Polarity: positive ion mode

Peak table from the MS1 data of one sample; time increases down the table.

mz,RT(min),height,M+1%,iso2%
260.899,0.33,1.7e4,-,-
387.009,0.33,1.7e4,-,-
412.850,0.33,1.7e4,-,-
358.836,0.33,1.7e4,-,-
326.888,0.33,1.6e4,-,-
124.922,0.33,1.5e4,-,-
850.725,0.33,1.5e4,-,-
750.789,0.33,1.4e4,-,-
834.752,0.33,1.4e4,-,-
512.784,0.33,1.4e4,-,-
292.847,0.33,1.1e4,-,-
371.031,0.33,9.5e3,-,-
106.950,0.33,9.2e3,-,-
632.790,0.33,8.7e3,-,-
526.927,0.33,8.1e3,-,-
396.876,0.33,7.5e3,-,-
514.882,0.33,6.7e3,-,-
367.964,0.33,6.5e3,-,-
197.101,0.33,6.5e3,-,-
610.885,0.33,5.8e3,-,-
662.901,0.33,5.4e3,-,-
376.975,0.33,5.1e3,-,-
596.913,0.33,5.0e3,-,-
582.867,0.33,4.7e3,-,-
587.902,0.33,3.9e3,-,-
213.077,0.34,1.2e4,-,-
402.982,0.34,1.0e4,-,-
319.022,0.34,4.6e3,-,-
179.092,0.34,3.8e3,-,-
196.878,0.34,1.4e4,-,-
212.853,0.34,1.3e4,-,-
203.932,0.34,7.6e3,-,-
180.904,0.34,6.4e3,-,-
276.001,0.35,1.6e4,-,-
185.959,0.35,1.2e4,-,-
364.910,0.35,6.7e3,-,-
361.212,0.35,2.0e4,13,-
238.046,0.35,1.7e4,-,-
590.065,0.35,1.1e4,15,-
358.185,0.35,1.0e4,-,-
169.986,0.35,1.0e4,-,-
290.149,0.35,1.0e4,-,-
348.932,0.35,1.0e4,-,-
332.959,0.35,9.5e3,-,-
110.071,0.35,8.3e3,-,-
369.028,0.35,8.1e3,-,-
399.146,0.35,7.8e3,-,-
195.003,0.35,6.2e3,-,-
353.054,0.35,6.1e3,-,-
479.136,0.35,5.9e3,-,-
189.135,0.35,5.6e3,-,-
574.089,0.35,5.5e3,-,-
562.102,0.35,4.3e3,-,-
162.957,0.35,4.0e3,-,-
305.922,0.35,3.2e3,-,-
716.149,0.35,2.8e3,-,-
124.999,0.36,1.6e4,-,-
421.074,0.36,1.5e4,-,-
416.026,0.36,1.5e4,8,7
400.054,0.36,1.4e4,-,-
291.133,0.36,1.2e4,-,-
419.219,0.36,8.0e3,-,-
463.163,0.36,7.9e3,-,-
606.039,0.36,7.7e3,-,-
241.032,0.36,6.9e3,-,-
277.086,0.36,6.7e3,-,-
320.977,0.36,5.0e3,-,-
367.140,0.36,4.6e3,-,-
626.135,0.36,3.4e3,-,-
431.238,0.36,3.1e3,-,-
467.976,0.36,2.9e3,-,-
375.196,0.36,2.9e3,-,-
283.020,0.36,1.6e4,-,-
394.036,0.36,1.6e4,9,-
298.995,0.36,8.3e3,-,-
84.044,0.36,7.7e3,-,-
549.056,0.36,5.2e3,-,-
541.033,0.36,4.9e3,-,-
159.078,0.36,4.6e3,-,-
313.055,0.36,3.5e3,-,-
420.166,0.36,3.5e3,-,-
253.007,0.36,3.4e3,-,-
557.008,0.36,3.3e3,-,-
204.998,0.36,2.9e3,-,-
431.997,0.36,2.9e3,-,-
365.107,0.37,1.6e4,-,-
381.082,0.37,1.1e4,-,-
126.022,0.37,1.1e4,-,-
324.051,0.37,1.0e4,-,-
340.021,0.37,8.3e3,-,-
492.014,0.37,4.6e3,-,-
269.042,0.37,4.5e3,-,-
513.997,0.37,4.4e3,-,-
378.064,0.37,4.1e3,-,-
344.087,0.37,3.4e3,-,-
535.988,0.37,3.2e3,-,-
360.063,0.37,3.1e3,-,-
129.065,0.37,1.9e4,-,-
298.059,0.38,2.1e4,-,-
332.098,0.38,2.1e4,-,-
274.093,0.38,1.7e4,13,-
114.066,0.38,1.3e4,-,-
292.108,0.38,1.0e4,-,-
487.033,0.38,9.5e3,-,-
171.150,0.38,7.7e3,-,-
471.062,0.38,4.5e3,-,-
503.008,0.38,4.3e3,-,-
147.119,0.38,4.2e3,-,-
370.055,0.38,3.9e3,-,-
138.055,0.38,3.8e3,-,-
310.115,0.38,2.9e3,-,-
689.216,0.38,1.4e4,-,-
264.121,0.38,1.3e4,-,-
705.189,0.38,1.2e4,27,13
369.251,0.38,1.2e4,22,-
317.195,0.38,6.0e3,-,-
308.094,0.38,5.7e3,-,-
326.957,0.38,3.3e3,-,-
300.057,0.38,3.3e3,-,-
488.261,0.38,3.2e3,-,-
213.001,0.38,3.0e3,-,-
352.065,0.38,3.0e3,-,-
233.027,0.38,2.8e3,-,-
228.978,0.39,1.7e4,-,-
144.102,0.39,1.5e4,-,-
177.007,0.39,5.8e3,-,-
345.217,0.39,5.0e3,-,-
329.198,0.39,4.7e3,-,-
362.014,0.39,4.4e3,-,-
102.091,0.39,4.0e3,-,-
542.370,0.39,4.0e3,32,-
343.210,0.39,3.8e3,-,-
851.272,0.39,3.7e3,36,-
363.191,0.39,3.5e3,-,-
374.217,0.39,3.5e3,-,-
318.117,0.39,3.3e3,-,-
186.108,0.40,1.7e4,21,-
176.038,0.40,1.1e4,-,-
246.090,0.40,8.5e3,-,-
327.070,0.40,8.0e3,-,-
361.189,0.40,7.9e3,-,-
447.168,0.40,7.7e3,22,-
499.121,0.40,7.4e3,19,-
112.050,0.40,7.2e3,-,-
125.070,0.40,6.1e3,-,-
139.086,0.40,5.9e3,-,-
386.241,0.40,5.4e3,-,-
306.130,0.40,5.3e3,-,-
136.062,0.40,5.1e3,-,-
268.053,0.40,5.1e3,-,-
346.041,0.40,5.0e3,-,-
441.112,0.40,5.0e3,-,-
375.221,0.40,4.7e3,-,-
311.970,0.40,4.6e3,-,-
304.162,0.40,4.6e3,-,-
314.083,0.40,4.3e3,-,-
272.173,0.40,4.1e3,-,-
360.226,0.40,3.1e3,-,-
331.209,0.40,3.0e3,-,-
388.231,0.40,3.0e3,-,-
334.125,0.40,3.0e3,-,-
293.946,0.40,3.0e3,-,-
385.129,0.40,2.8e3,-,-
172.134,0.40,1.2e4,-,-
192.160,0.40,7.1e3,-,-
145.051,0.41,1.4e4,-,-
405.211,0.41,8.4e3,-,-
275.936,0.41,4.1e3,-,-
223.965,0.41,3.7e3,-,-
192.031,0.41,2.8e3,-,-
207.986,0.41,3.2e3,-,-
193.931,0.42,7.2e3,-,-
204.997,0.42,6.0e3,-,-
161.980,0.42,6.0e3,-,-
265.023,0.42,5.0e3,-,-
218.154,0.42,4.4e3,-,-
202.038,0.42,4.3e3,-,-
136.932,0.43,1.8e4,-,-
342.063,0.43,8.4e3,12,-
148.532,0.43,4.5e3,-,-
157.539,0.43,3.8e3,-,-
236.073,0.43,1.2e4,-,-
229.158,0.43,6.0e3,-,-
233.915,0.44,3.0e3,-,-
218.983,0.44,9.1e3,-,-
179.991,0.45,3.8e3,-,-
236.995,0.45,4.0e3,-,-
195.969,0.46,2.0e4,-,-
270.952,0.46,4.3e3,-,-
223.005,0.47,3.1e3,-,-
232.013,0.48,5.6e3,-,-
646.041,0.48,5.6e3,-,-
169.044,0.48,4.2e3,-,-
172.977,0.48,3.4e3,-,-
123.040,0.50,5.8e3,-,-
156.042,0.51,4.4e3,-,-
255.945,0.51,3.6e3,-,-
145.001,0.51,2.8e3,-,-
257.979,0.51,2.8e3,-,-
203.034,0.52,9.2e3,-,-
